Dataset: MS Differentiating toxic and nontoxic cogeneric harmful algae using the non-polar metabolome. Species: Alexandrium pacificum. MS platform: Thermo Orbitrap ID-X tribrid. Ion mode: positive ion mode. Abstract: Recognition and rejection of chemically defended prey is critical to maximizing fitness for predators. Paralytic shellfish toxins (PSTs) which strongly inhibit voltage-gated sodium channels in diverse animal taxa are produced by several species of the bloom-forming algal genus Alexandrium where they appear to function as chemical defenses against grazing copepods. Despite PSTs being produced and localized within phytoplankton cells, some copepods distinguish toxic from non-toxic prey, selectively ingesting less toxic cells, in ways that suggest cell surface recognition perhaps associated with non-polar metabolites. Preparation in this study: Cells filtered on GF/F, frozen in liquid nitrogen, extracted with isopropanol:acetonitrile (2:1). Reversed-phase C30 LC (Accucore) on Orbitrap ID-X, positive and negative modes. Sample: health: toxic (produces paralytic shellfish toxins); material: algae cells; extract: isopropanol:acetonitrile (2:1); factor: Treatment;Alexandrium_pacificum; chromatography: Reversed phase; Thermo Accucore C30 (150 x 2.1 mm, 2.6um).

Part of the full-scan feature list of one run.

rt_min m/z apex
3.09 651.460 6.2e5
3.09 413.266 5.5e5
3.09 360.324 4.7e5
3.10 708.562 2.7e6
3.10 675.676 2.6e6
3.10 882.667 7.5e5
3.10 667.455 7.1e5
3.10 713.518 6.7e5
3.10 642.473 6.4e5
3.11 724.534 1.9e6
3.11 887.490 5.1e5
3.12 688.494 9.8e5
3.12 646.504 5.9e5
3.13 670.468 2.8e6
3.13 1611.059 2.4e6
3.13 1616.015 1.8e6
3.13 1439.022 1.2e6
3.13 635.467 9.5e5
3.13 333.242 5.8e5
3.14 698.499 1.5e6
3.14 740.546 1.3e6
3.14 826.546 1.3e6
3.14 840.543 7.7e5
3.14 958.571 5.6e5
3.14 884.625 5.2e5
3.14 173.448 5.0e5
3.14 754.562 5.0e5
3.14 808.573 4.8e5
3.15 876.656 9.7e5
3.15 841.579 8.1e5
3.15 634.504 4.9e5
3.16 714.531 5.4e5
3.16 610.447 2.2e6
3.16 686.557 1.8e6
3.16 730.583 9.4e5
3.16 587.410 7.2e5
3.16 383.400 6.9e5
3.16 760.513 5.0e5
3.16 566.499 4.7e5
3.17 722.557 2.8e6
3.17 616.515 1.7e6
3.17 787.464 1.4e6
3.17 605.420 1.3e6
3.17 843.502 1.1e6
3.17 433.331 9.9e5
3.17 598.447 8.7e5
3.17 331.227 8.3e5
3.17 649.458 6.6e5
3.17 832.593 6.2e5
3.17 1231.815 5.5e5
3.17 810.540 5.0e5
3.18 888.635 2.5e6
3.18 906.538 2.0e6
3.18 478.389 1.1e6
3.18 870.588 6.8e5
3.18 638.499 6.6e5
3.18 620.489 5.0e5
3.19 664.536 1.8e6
3.19 797.555 5.7e5
3.20 818.578 1.9e6
3.20 814.583 6.2e5
3.20 622.504 5.9e5
3.20 624.483 5.6e5
3.20 670.504 5.2e5
3.21 812.604 5.9e5
3.21 738.515 5.3e5
3.23 728.567 1.8e6
3.23 1021.592 1.7e6
3.23 173.448 6.7e5
3.23 954.615 5.7e5
3.23 909.679 5.5e5
3.23 1116.668 4.8e5
3.24 1744.199 1.1e6
3.25 856.558 1.3e6
3.25 904.599 9.1e5
3.25 956.478 6.0e5
3.26 839.623 5.1e5
3.27 788.604 1.1e6
3.27 810.528 1.1e6
3.27 784.557 8.4e5
3.27 886.399 6.0e5
3.27 437.363 4.8e5
3.27 1525.038 6.3e5
3.28 674.520 3.4e6
3.28 868.672 1.1e6
3.28 858.540 9.5e5
3.28 297.279 6.8e5
3.28 1644.169 6.0e5
3.28 710.497 5.3e5
3.29 653.441 1.1e6
3.29 1544.138 7.9e5
3.29 716.546 5.9e5
3.30 1425.006 2.3e6
3.30 612.462 1.7e6
3.30 620.510 1.6e6
3.30 1400.983 9.4e5
3.31 698.499 4.1e6
3.31 808.524 1.3e6
3.31 1268.949 7.4e5
3.31 726.531 5.6e5
3.32 845.518 2.8e6
3.32 607.436 2.6e6
3.32 716.567 2.5e6
3.32 465.514 2.0e6
3.32 754.562 2.0e6
3.32 589.425 1.2e6
3.32 600.462 7.5e5
3.32 746.557 5.0e5
3.33 645.392 7.5e5
3.33 333.242 5.4e5
3.34 740.531 1.1e6
3.34 1235.846 1.1e6
3.34 804.598 8.7e5
3.34 636.462 5.8e5
3.34 823.568 4.8e5
3.35 736.513 2.2e6
3.35 492.405 1.4e6
3.35 645.470 1.2e6
3.35 478.389 7.6e5
3.35 447.347 7.1e5
3.35 762.531 6.3e5
3.35 821.518 6.1e5
3.35 651.473 5.0e5
3.35 534.452 5.0e5
3.36 903.667 3.2e6
3.36 816.562 2.5e6
3.36 640.515 2.0e6
3.36 668.546 1.5e6
3.36 436.342 1.1e6
3.36 814.619 4.7e5
3.37 824.646 1.5e6
3.37 712.572 1.2e6
3.37 754.619 9.5e5
3.37 684.541 9.4e5
3.37 689.496 4.7e5
3.38 814.583 4.8e5
3.39 806.541 3.7e6
3.39 874.619 3.4e6
3.39 590.445 2.1e6
3.39 768.635 6.8e5
3.40 512.551 6.4e5
3.40 629.475 5.2e5
3.41 865.579 3.7e6
3.41 419.397 3.6e6
3.41 815.805 3.6e6
3.41 442.473 2.9e6
3.41 1212.213 2.0e6
3.41 880.928 1.6e6
3.41 419.352 5.9e5
3.41 835.641 5.0e5
3.42 470.504 2.3e6
3.42 441.453 2.1e6
3.42 859.539 1.2e6
3.42 843.755 6.9e5
3.42 652.551 5.3e5
3.42 455.468 4.8e5
3.42 574.447 4.7e5
3.43 616.461 2.3e6
3.43 536.588 7.2e5
3.44 576.484 6.5e5
3.45 628.551 1.6e6
3.45 605.476 1.1e6
3.45 1256.736 5.8e5
3.45 494.566 4.8e5
3.46 780.620 2.5e6
3.46 787.693 1.1e6
3.46 837.583 1.0e6
3.46 871.533 7.7e5
3.46 478.389 5.2e5
3.47 866.578 3.5e6
3.47 853.578 3.2e6
3.47 631.433 2.3e6
3.47 603.460 1.2e6
3.47 547.472 8.7e5
3.47 600.520 6.8e5
3.47 682.598 5.9e5
3.47 1005.859 5.2e5
3.47 695.486 5.1e5
3.48 764.604 3.8e6
3.48 824.604 1.7e6
3.48 609.451 1.6e6
3.48 655.433 1.5e6
3.48 668.582 9.0e5
3.48 760.573 7.9e5
3.48 842.578 5.5e5
3.49 598.504 2.8e6
3.49 718.562 1.8e6
3.49 837.583 1.6e6
3.49 563.467 1.0e6
3.49 698.557 6.0e5
3.49 591.441 5.4e5
3.50 581.478 2.1e6
3.50 638.478 2.0e6
3.50 633.451 8.1e5
3.50 427.378 5.0e5
3.50 912.655 4.8e5
3.50 690.530 3.3e6
3.50 1551.014 1.4e6
3.50 572.467 1.3e6
3.50 812.555 1.2e6
3.50 899.672 6.5e5
3.51 789.479 2.6e6
3.51 766.547 2.2e6
3.51 835.568 1.8e6
3.51 1585.067 1.8e6
3.51 798.588 1.1e6
3.51 1568.041 9.2e5
3.51 1585.568 5.5e5
3.51 703.510 5.3e5
3.51 600.499 4.8e5
3.52 716.546 8.5e5
3.53 624.481 7.7e5
3.54 792.562 1.3e6
3.55 622.504 4.0e6
3.55 676.551 9.1e5
3.55 667.562 6.7e5
3.55 812.604 6.4e5
3.55 879.594 5.5e5
3.55 724.513 5.3e5
3.56 736.593 1.5e6
3.56 930.615 1.2e6
3.56 648.520 9.6e5
3.56 852.595 5.9e5
3.56 686.556 4.8e5
3.57 842.578 7.8e5
3.57 813.548 4.7e5
3.59 614.478 9.0e5
3.59 423.431 8.0e5
3.59 1099.639 7.7e5
3.59 808.049 4.8e5
3.60 762.528 2.1e6
3.60 750.528 1.2e6
3.60 173.448 1.0e6
3.60 702.509 9.8e5
3.60 956.631 9.7e5
3.60 674.536 7.7e5
3.60 335.258 5.1e5
3.61 900.560 2.6e6
3.61 849.583 1.1e6
3.61 609.451 1.0e6
3.61 631.433 3.4e6
3.61 173.449 9.3e5
3.61 591.441 5.3e5
3.62 654.509 3.5e6
3.62 889.576 2.1e6
3.62 1239.877 5.1e5
3.63 840.635 3.1e6
3.63 747.502 1.9e6
3.63 770.578 6.1e5
3.63 700.551 4.8e5
3.64 531.408 1.7e6
3.64 1495.084 9.9e5
3.64 576.464 7.6e5
3.65 604.461 1.5e6
3.65 748.549 9.1e5
3.65 618.513 7.1e5
3.66 966.682 2.0e6
3.66 698.499 1.3e6
3.66 726.531 1.3e6
3.66 758.614 8.6e5
3.66 638.535 6.0e5
3.66 623.536 5.7e5
3.66 610.504 5.4e5
3.66 782.593 5.1e5
3.67 569.385 1.9e6
3.67 635.467 1.1e6
3.67 768.578 9.8e5
3.67 786.625 7.9e5
3.67 1291.909 5.5e5
3.68 800.604 1.5e6
3.68 634.508 1.4e6
3.68 686.572 6.9e5
3.68 625.444 5.7e5
3.69 692.525 9.2e5
3.69 700.588 5.1e5
3.70 692.567 1.5e6
3.70 669.449 1.2e6
3.70 940.687 9.9e5
3.70 1315.909 9.0e5
3.70 411.431 8.4e5
3.70 616.494 6.6e5
3.70 654.567 4.8e5
3.70 512.504 4.7e5
3.71 659.467 1.6e6
3.71 914.620 8.5e5
3.71 956.631 8.4e5
3.71 772.572 7.6e5
3.71 872.604 6.0e5
3.72 1339.909 1.8e6
3.72 703.505 1.5e6
3.72 697.423 1.5e6
3.72 858.645 1.2e6
3.72 688.491 7.0e5
3.73 798.588 1.4e6
3.73 924.693 1.4e6
3.73 436.342 1.2e6
3.73 1149.654 1.2e6
3.73 478.389 1.0e6
3.73 695.486 8.0e5
3.73 631.491 6.1e5
3.73 652.551 6.0e5
3.73 812.544 1.4e6
3.73 416.373 5.9e5
3.73 651.640 5.2e5
3.73 492.405 5.1e5
3.74 821.589 8.6e5
3.74 766.547 8.5e5
3.75 717.526 1.7e6
3.75 649.552 5.9e5
3.75 771.502 5.7e5
3.76 1044.668 2.4e6
3.76 838.619 7.1e5
3.76 1291.909 5.6e5
3.76 1049.623 5.5e5
3.77 792.563 9.0e5
3.78 1243.909 1.5e6
3.78 593.456 8.0e5
3.78 627.460 7.3e5
3.78 636.520 7.1e5
3.78 937.586 7.0e5
3.78 655.505 5.8e5
3.78 649.423 5.4e5
3.79 932.631 3.7e6
3.79 611.467 2.4e6
3.79 1075.639 7.9e5
3.79 493.545 4.8e5
3.80 640.494 6.7e5
3.80 335.258 5.7e5
3.80 622.504 5.2e5
3.80 581.418 4.8e5
3.81 824.592 1.4e6
3.81 1433.045 1.1e6
3.82 881.610 2.6e6
3.83 173.448 1.7e6
3.83 794.202 1.2e6
3.83 687.534 1.1e6
3.83 564.619 1.1e6
3.84 738.528 4.1e6
3.84 1622.181 1.8e6
3.84 807.083 1.3e6
3.84 808.098 8.0e5
3.84 812.597 7.4e5
3.84 795.192 6.6e5
3.84 784.558 5.1e5
3.84 1609.185 1.3e6
3.84 549.488 1.2e6
3.85 200.276 5.1e5
3.85 200.277 5.1e5
3.86 1500.169 8.9e5
3.86 1605.215 6.2e5
3.87 811.594 3.9e6
3.87 602.478 2.1e6
3.87 1850.596 5.6e5
3.87 829.639 5.0e5
3.88 396.420 1.7e6
3.88 173.449 1.1e6
3.89 1481.069 2.1e6
3.89 764.544 2.0e6
3.89 385.274 8.3e5
3.90 661.483 4.6e6
3.90 768.578 3.4e6
3.90 726.531 2.7e6
3.90 744.599 2.0e6
3.90 333.242 2.0e6
3.90 782.593 1.4e6
3.90 928.636 1.2e6
3.90 644.475 7.0e5
3.90 666.510 6.1e5
3.91 1343.940 2.2e6
3.91 728.567 9.5e5
3.91 622.504 5.9e5
3.92 690.509 3.3e6
3.92 762.528 2.8e6
3.92 699.439 1.2e6
3.93 588.499 2.2e6
3.93 726.588 6.7e5
3.93 570.488 6.0e5
3.94 768.562 1.8e6
3.94 705.520 1.2e6
3.94 852.677 8.9e5
3.94 676.492 5.4e5
3.95 765.539 1.2e6
3.95 644.546 6.0e5
3.95 635.503 5.5e5
3.95 839.528 2.4e6
3.96 952.666 3.8e6
3.96 982.646 1.8e6
3.96 862.604 7.0e5
3.96 383.331 7.0e5
3.96 816.635 4.7e5
3.97 471.404 2.6e6
3.97 488.431 2.0e6
3.97 558.509 1.1e6
3.97 728.604 9.2e5
3.97 493.386 8.6e5
3.97 1085.921 4.9e5
3.98 516.462 4.2e6
3.98 895.844 1.2e6
3.98 791.578 7.1e5
3.99 752.567 3.3e6
